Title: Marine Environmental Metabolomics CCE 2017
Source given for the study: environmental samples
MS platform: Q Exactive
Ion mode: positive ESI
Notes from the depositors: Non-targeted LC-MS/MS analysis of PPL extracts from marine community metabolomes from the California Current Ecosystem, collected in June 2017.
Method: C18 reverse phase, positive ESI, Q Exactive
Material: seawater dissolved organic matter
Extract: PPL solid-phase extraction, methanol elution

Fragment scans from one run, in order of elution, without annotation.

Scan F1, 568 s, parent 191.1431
(91.0544, 52); (105.0700, 105); (105.9630, 59); (107.0857, 134); (117.0700, 62);
(119.0858, 94); (121.1015, 115); (131.0858, 189); (133.1013, 101); (135.0807, 394);
(135.1171, 273); (144.0939, 109); (145.1015, 56); (149.1329, 79); (159.1172, 705);
(173.0963, 66); (173.1326, 57); (191.1433, 1000)

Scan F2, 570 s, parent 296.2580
(79.0545, 115); (80.0498, 117); (81.0702, 253); (82.0655, 141); (86.0603, 173);
(91.0545, 111); (93.0700, 170); (95.0857, 214); (107.0858, 146); (109.1013, 197);
(119.0860, 100); (121.1012, 185); (123.1170, 113); (131.0857, 53); (135.1169, 114);
(248.2373, 101); (260.2374, 141); (278.2479, 1000)

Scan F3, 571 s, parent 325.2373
(79.0546, 354); (81.0701, 546); (93.0700, 565); (95.0857, 441); (107.0857, 456);
(109.1013, 272); (121.1013, 562); (131.0857, 290); (133.1014, 251); (135.1170, 882);
(145.1013, 266); (147.1171, 249); (149.1328, 524); (159.1171, 320); (173.1328, 272);
(205.1955, 246); (215.1800, 1000); (233.1902, 811)

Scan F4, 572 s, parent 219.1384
(131.0858, 22); (135.0804, 14); (151.0757, 28); (159.0810, 15); (159.1171, 119);
(163.0758, 19); (172.0883, 21); (173.1323, 16); (177.0912, 116); (187.1120, 97);
(188.1199, 30); (189.0912, 35); (190.0991, 72); (191.1069, 23); (191.1432, 53);
(201.1275, 15); (204.1149, 117); (219.1384, 1000)

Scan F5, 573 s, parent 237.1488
(105.0701, 132); (107.0856, 121); (119.0857, 205); (121.1014, 163); (125.0962, 106);
(131.0858, 280); (133.1014, 126); (135.1169, 108); (159.1171, 1000); (161.1327, 632);
(177.0915, 104); (177.1277, 212); (187.1121, 240); (191.1434, 232); (204.1151, 103);
(205.1227, 724); (219.1384, 703); (237.1485, 159)

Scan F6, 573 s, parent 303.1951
(95.0493, 53); (95.0857, 101); (105.0701, 47); (107.0858, 87); (119.0856, 58);
(123.0805, 165); (133.1012, 94); (135.1169, 66); (151.0757, 277); (159.1166, 53);
(161.0964, 103); (179.1070, 129); (183.1172, 46); (189.1275, 109); (207.1378, 146);
(229.1224, 62); (285.1842, 88); (303.1947, 1000)

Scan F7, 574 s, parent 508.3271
(86.0967, 41); (104.1071, 1000); (132.1021, 190); (508.3282, 763)

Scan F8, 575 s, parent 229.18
(81.0700, 95); (83.0858, 80); (95.0856, 304); (109.1018, 43); (123.0806, 316);
(137.1327, 366); (141.0911, 637); (145.1013, 48); (151.1485, 63); (155.1433, 1000);
(159.1174, 48); (169.1593, 178); (183.1172, 69); (197.1539, 872)

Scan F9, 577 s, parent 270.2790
(79.0546, 9); (81.0701, 94); (83.0857, 105); (85.0650, 12); (85.1014, 21);
(95.0857, 177); (97.1014, 76); (109.1012, 180); (111.1169, 52); (123.1170, 121);
(125.1327, 25); (137.1324, 29); (151.1486, 23); (165.1639, 31); (179.1801, 10);
(252.2687, 276); (270.2792, 1000)

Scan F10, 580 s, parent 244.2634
(83.0858, 109); (97.1014, 81); (226.2534, 1000); (244.2638, 127)

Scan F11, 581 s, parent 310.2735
(79.0545, 199); (81.0701, 1000); (86.0602, 477); (93.0700, 203); (95.0856, 544);
(105.0701, 174); (107.0856, 167); (109.1015, 255); (119.0860, 172); (121.1014, 215);
(123.1171, 152); (131.0853, 129); (133.1015, 183); (145.1014, 201); (159.1173, 141);
(179.1799, 141); (274.2523, 157); (292.2633, 716)

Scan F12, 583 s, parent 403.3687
(81.0702, 97); (84.0810, 415); (95.0855, 43); (107.0856, 31); (114.0915, 463);
(131.1181, 228); (143.1181, 1000); (199.1809, 78); (403.3683, 428)

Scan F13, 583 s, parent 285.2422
(81.0701, 159); (83.0857, 69); (85.0649, 19); (85.1014, 210); (89.0599, 40);
(93.0699, 20); (95.0857, 310); (97.1013, 84); (103.0754, 52); (109.1014, 157);
(111.1169, 52); (117.0911, 21); (123.1170, 68); (137.1326, 38); (211.2059, 72);
(226.2539, 24); (229.2166, 100); (285.2423, 1000)

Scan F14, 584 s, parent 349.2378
(93.0700, 213); (95.0857, 211); (105.0701, 226); (119.0858, 313); (121.1013, 242);
(131.0858, 344); (133.1014, 272); (145.1015, 392); (147.1171, 225); (159.1171, 313);
(173.1328, 420); (175.1483, 211); (213.1640, 251); (215.1799, 1000); (229.1955, 534);
(239.1797, 597); (257.1902, 941); (349.2375, 427)

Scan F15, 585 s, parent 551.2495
(230.9925, 33); (249.0033, 46); (325.2353, 1000); (325.2723, 44); (533.3083, 112);
(551.2479, 105)

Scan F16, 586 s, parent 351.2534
(81.0701, 353); (93.0701, 332); (95.0857, 386); (105.0701, 393); (119.0857, 401);
(121.1013, 446); (133.1014, 406); (135.1170, 312); (147.1171, 421); (149.1327, 287);
(159.1172, 306); (161.1328, 766); (171.1170, 285); (173.1328, 273); (175.1484, 574);
(241.1954, 824); (259.2057, 1000); (351.2535, 892)

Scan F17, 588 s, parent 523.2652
(117.0548, 512); (139.0369, 65); (176.9926, 113); (195.0031, 1000); (311.2575, 129);
(329.2692, 42); (333.2398, 44); (351.2516, 55); (369.2618, 82); (523.2654, 655)

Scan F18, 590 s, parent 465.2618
(93.0700, 32); (107.0856, 41); (112.1124, 238); (113.1158, 84); (311.2588, 68);
(338.3051, 170); (339.3083, 201); (340.3126, 1000); (447.3325, 76); (465.2663, 175)

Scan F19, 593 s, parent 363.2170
(81.0702, 143); (93.0700, 130); (95.0857, 312); (105.0700, 136); (107.0857, 107);
(109.1013, 207); (119.0857, 106); (135.0807, 370); (149.0962, 110); (159.0807, 110);
(175.0756, 147); (177.0913, 1000); (179.1069, 318); (203.0706, 800); (221.0811, 522);
(313.1797, 129); (331.1897, 281); (363.2217, 164)

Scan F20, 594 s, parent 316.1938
(85.0649, 30); (93.0701, 32); (102.0916, 44); (113.0421, 51); (127.0578, 86);
(135.1169, 93); (149.0600, 91); (150.0633, 85); (157.1049, 62); (169.1048, 957);
(181.1225, 37); (186.1313, 253); (215.1106, 1000); (232.1370, 505); (270.1890, 112);
(316.1944, 44)

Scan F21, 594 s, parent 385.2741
(79.0545, 919); (81.0702, 648); (91.0544, 1000); (93.0701, 907); (95.0492, 246);
(95.0858, 598); (105.0701, 569); (107.0856, 592); (117.0698, 318); (119.0857, 670);
(121.1011, 320); (131.0856, 493); (133.1014, 360); (143.0858, 250); (145.1013, 337);
(147.1172, 256); (159.1168, 238); (268.2645, 409)

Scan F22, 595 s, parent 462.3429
(86.0967, 35); (104.1072, 1000); (132.1021, 187); (462.3433, 998)

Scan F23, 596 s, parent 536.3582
(86.0966, 39); (104.1071, 1000); (132.1021, 186); (536.3592, 815)

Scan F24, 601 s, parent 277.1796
(147.0442, 769); (165.0549, 1000); (203.1068, 233); (221.1177, 499); (259.1696, 80);
(277.1798, 58)

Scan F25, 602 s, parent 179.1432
(81.0701, 17); (93.0699, 13); (95.0857, 25); (105.0699, 15); (107.0857, 67);
(109.0648, 47); (109.1012, 20); (119.0860, 25); (120.0525, 13); (121.1013, 158);
(123.0805, 138); (123.1168, 71); (128.9509, 14); (133.1013, 21); (137.0962, 43);
(155.9744, 20); (161.1326, 35); (179.1432, 1000)

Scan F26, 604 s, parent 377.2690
(81.0703, 363); (93.0701, 332); (95.0859, 419); (105.0700, 383); (109.1014, 323);
(119.0857, 429); (121.1015, 362); (131.0856, 378); (133.1014, 355); (145.1012, 341);
(159.1172, 419); (171.1169, 318); (173.1329, 401); (187.1484, 384); (201.1642, 510);
(267.2108, 817); (285.2216, 1000); (377.2695, 889)

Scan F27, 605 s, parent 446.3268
(98.0966, 1000); (210.1492, 297); (228.1600, 171); (236.1487, 47); (410.3094, 93);
(428.3175, 357); (446.3278, 662)

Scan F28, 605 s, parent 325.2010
(111.0442, 49); (153.0548, 84); (181.0498, 48); (191.1069, 61); (209.1176, 1000);
(237.1125, 965); (269.1384, 213); (293.1747, 89); (325.2042, 45)

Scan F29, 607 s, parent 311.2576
(79.0546, 85); (81.0701, 295); (83.0858, 277); (93.0701, 138); (95.0857, 312);
(97.0648, 66); (97.1013, 198); (107.0858, 106); (109.1013, 150); (111.0805, 51);
(121.1012, 213); (123.1169, 94); (135.1170, 197); (137.1326, 66); (149.1330, 106);
(219.2106, 76); (237.2219, 99); (311.2575, 1000)

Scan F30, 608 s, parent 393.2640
(95.0855, 48); (97.0650, 77); (109.1014, 333); (113.0599, 94); (123.0807, 33);
(125.0963, 42); (137.0963, 1000); (137.1330, 31); (153.0913, 399); (155.1068, 134);
(165.1275, 85); (183.1383, 336); (193.1227, 162); (211.1332, 214); (239.1646, 33)

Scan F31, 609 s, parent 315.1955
(95.0855, 87); (107.0857, 90); (121.1016, 75); (131.0857, 88); (145.1017, 74);
(157.1018, 68); (159.1170, 73); (173.1329, 124); (187.1119, 574); (197.1329, 70);
(199.1120, 78); (209.1338, 70); (213.1281, 77); (223.1127, 70); (229.1954, 1000);
(269.1906, 130); (297.1844, 776); (315.1951, 904)

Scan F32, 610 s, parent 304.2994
(91.0544, 469); (212.2376, 270); (304.2997, 1000)

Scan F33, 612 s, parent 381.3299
(98.9844, 39); (107.0858, 7); (109.1012, 9); (113.0167, 12); (119.0856, 8);
(121.1011, 7); (129.0480, 127); (131.0275, 28); (143.0861, 9); (145.0430, 189);
(147.0219, 10); (173.0965, 11); (321.1468, 7); (321.1822, 8); (347.2897, 18);
(363.3198, 61); (365.2978, 41); (381.3304, 1000)

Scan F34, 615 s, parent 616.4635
(85.1014, 165); (87.0442, 80); (89.0598, 1000); (117.0910, 36); (133.0860, 623);
(177.1126, 193); (447.3475, 44); (459.2803, 53); (599.4368, 37)

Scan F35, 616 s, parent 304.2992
(91.0543, 402); (212.2375, 234); (304.2996, 1000)

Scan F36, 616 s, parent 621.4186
(95.0856, 35); (184.0736, 137); (237.0740, 41); (418.0754, 38); (621.4229, 1000)

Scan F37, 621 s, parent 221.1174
(133.1013, 33); (137.0598, 124); (161.0963, 1000); (165.0547, 734); (175.1119, 227);
(179.1068, 589); (193.1224, 37); (203.1067, 203); (221.1175, 621)

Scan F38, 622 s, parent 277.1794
(137.0597, 30); (161.0604, 41); (161.0963, 1000); (163.0755, 75); (165.0548, 254);
(175.1119, 252); (179.1068, 149); (203.1068, 694); (219.1383, 89); (221.1176, 508);
(277.1791, 30)

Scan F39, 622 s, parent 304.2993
(80.0498, 22); (91.0543, 358); (212.2375, 211); (304.2995, 1000)

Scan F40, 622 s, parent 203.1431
(119.0856, 27); (143.0855, 12); (157.1013, 60); (159.1169, 11); (161.0962, 19);
(161.1325, 25); (170.1090, 124); (185.1325, 309); (203.1431, 1000)

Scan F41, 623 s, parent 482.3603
(86.0966, 100); (104.1071, 1000); (125.0001, 48); (184.0734, 134); (482.3613, 188)

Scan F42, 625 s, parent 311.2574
(79.0545, 35); (81.0701, 111); (83.0857, 469); (85.1013, 64); (93.0698, 59);
(95.0855, 92); (97.0648, 52); (97.1012, 441); (107.0856, 61); (109.1013, 60);
(111.1169, 133); (121.1012, 90); (123.1167, 38); (125.0963, 38); (135.1169, 74);
(149.1326, 46); (219.2105, 28); (311.2575, 1000)

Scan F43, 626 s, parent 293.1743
(111.0441, 81); (153.0547, 130); (163.0390, 49); (181.0497, 358); (191.1068, 101);
(195.1017, 46); (209.1175, 430); (219.1018, 84); (237.1123, 1000); (293.1743, 517)

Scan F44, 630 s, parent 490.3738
(86.0965, 34); (104.1070, 1000); (132.1020, 203); (490.3741, 921)

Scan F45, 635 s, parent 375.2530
(93.0700, 348); (95.0856, 284); (105.0701, 297); (117.0701, 286); (119.0855, 427);
(129.0550, 357); (131.0860, 516); (143.0858, 292); (145.1014, 336); (157.1018, 281);
(159.1175, 298); (171.1169, 301); (173.1325, 397); (185.1325, 296); (199.1476, 318);
(265.1948, 369); (283.2059, 421); (375.2520, 1000)

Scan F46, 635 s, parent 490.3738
(86.0967, 36); (104.1071, 1000); (132.1021, 193); (490.3739, 944)

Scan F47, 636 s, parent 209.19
(81.0702, 68); (85.0286, 77); (93.0700, 49); (95.0857, 89); (97.0650, 82);
(107.0856, 33); (109.1012, 48); (111.0806, 70); (117.9597, 66); (121.1014, 66);
(125.0964, 147); (135.1167, 42); (139.1121, 104); (149.1325, 28); (150.0662, 52);
(153.1275, 60); (191.1795, 36); (209.1902, 1000)

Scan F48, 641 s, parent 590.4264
(85.1013, 155); (87.0442, 173); (89.0598, 1000); (104.1072, 132); (121.0650, 271);
(133.0859, 760); (135.0805, 45); (147.0805, 118); (149.0965, 183); (163.1115, 76);
(165.0914, 190); (177.1123, 178); (235.1332, 44); (247.2053, 193); (291.2325, 335);
(335.2605, 57); (447.2602, 130); (573.3992, 192)

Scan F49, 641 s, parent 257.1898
(95.0856, 170); (105.0700, 210); (107.0856, 145); (123.0805, 201); (125.0962, 138);
(131.0857, 472); (133.1013, 389); (135.1169, 421); (145.1013, 326); (159.1170, 159);
(161.1327, 177); (171.1169, 165); (173.1326, 1000); (187.1483, 112); (201.1276, 152);
(215.1797, 233); (229.1955, 93); (257.1901, 547)

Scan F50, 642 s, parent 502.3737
(85.1014, 216); (87.0442, 75); (89.0598, 1000); (93.0700, 55); (121.0649, 568);
(133.0861, 734); (135.0803, 79); (147.0805, 118); (149.0963, 83); (165.0912, 417);
(177.1127, 188); (209.1170, 144); (247.2059, 244); (271.1542, 60); (291.2318, 423);
(359.2071, 484); (447.3466, 65); (485.3468, 326)

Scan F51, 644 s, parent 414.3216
(85.1013, 159); (89.0598, 475); (93.0700, 70); (121.0649, 633); (133.0860, 275);
(147.0803, 59); (165.0912, 450); (177.1126, 72); (183.1017, 49); (209.1172, 96);
(271.1541, 1000); (291.2324, 75); (397.2973, 99)

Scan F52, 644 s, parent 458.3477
(85.1013, 184); (89.0598, 812); (93.0700, 143); (109.1013, 42); (121.0649, 989);
(133.0860, 651); (135.0804, 96); (147.0805, 96); (149.0965, 86); (163.1122, 38);
(165.0913, 599); (177.1122, 90); (209.1174, 256); (247.2053, 100); (291.2325, 227);
(315.1804, 1000); (441.3217, 227); (447.3474, 99)

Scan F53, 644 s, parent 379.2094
(75.9744, 59); (81.0702, 87); (95.0860, 70); (97.1011, 65); (99.0802, 71);
(107.0861, 101); (109.1010, 73); (119.0855, 73); (133.1014, 69); (149.0231, 103);
(157.1010, 65); (163.1132, 81); (171.1169, 99); (376.7602, 73); (379.2120, 1000)

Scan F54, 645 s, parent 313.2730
(81.0701, 151); (83.0857, 120); (85.1013, 204); (89.0598, 53); (91.0543, 13);
(95.0856, 249); (97.1013, 90); (103.0754, 37); (107.0854, 12); (109.1013, 143);
(111.1169, 26); (117.0911, 13); (121.1011, 28); (123.1169, 70); (137.1321, 24);
(239.2369, 48); (257.2474, 72); (313.2728, 1000)

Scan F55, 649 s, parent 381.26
(81.0704, 21); (89.0600, 43); (105.0697, 22); (107.0854, 22); (109.1014, 28);
(113.0164, 22); (119.0859, 24); (121.1014, 22); (129.0481, 398); (131.0274, 28);
(131.0856, 23); (145.0430, 591); (147.0228, 32); (153.1899, 23); (347.2879, 25);
(363.3190, 260); (365.2989, 120); (381.2608, 1000)

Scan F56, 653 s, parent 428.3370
(81.0699, 492); (83.0857, 390); (93.0698, 112); (95.0856, 625); (97.1013, 407);
(107.0855, 136); (109.1013, 308); (121.1010, 275); (123.1168, 304); (133.1012, 121);
(147.1166, 108); (161.1331, 103); (175.1479, 112); (271.1545, 136); (301.2886, 373);
(319.2998, 1000); (336.3274, 565); (355.3196, 105)

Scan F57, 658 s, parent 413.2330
(129.9698, 19); (188.9833, 154); (242.0952, 288); (301.1078, 482); (413.2334, 1000)

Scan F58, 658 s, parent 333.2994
(85.1013, 278); (89.0598, 1000); (107.0703, 78); (133.0860, 213); (151.0967, 495)

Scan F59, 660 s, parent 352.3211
(81.0701, 725); (83.0857, 208); (93.0699, 92); (95.0856, 782); (97.1013, 175);
(107.0855, 105); (109.1013, 465); (121.1013, 130); (123.1169, 262); (135.1169, 103);
(137.1326, 113); (141.1277, 66); (149.1331, 77); (161.1326, 65); (187.1483, 62);
(317.2838, 143); (335.2944, 1000); (352.3227, 193)

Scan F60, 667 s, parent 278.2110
(151.0630, 222); (166.0865, 658); (278.2115, 1000)
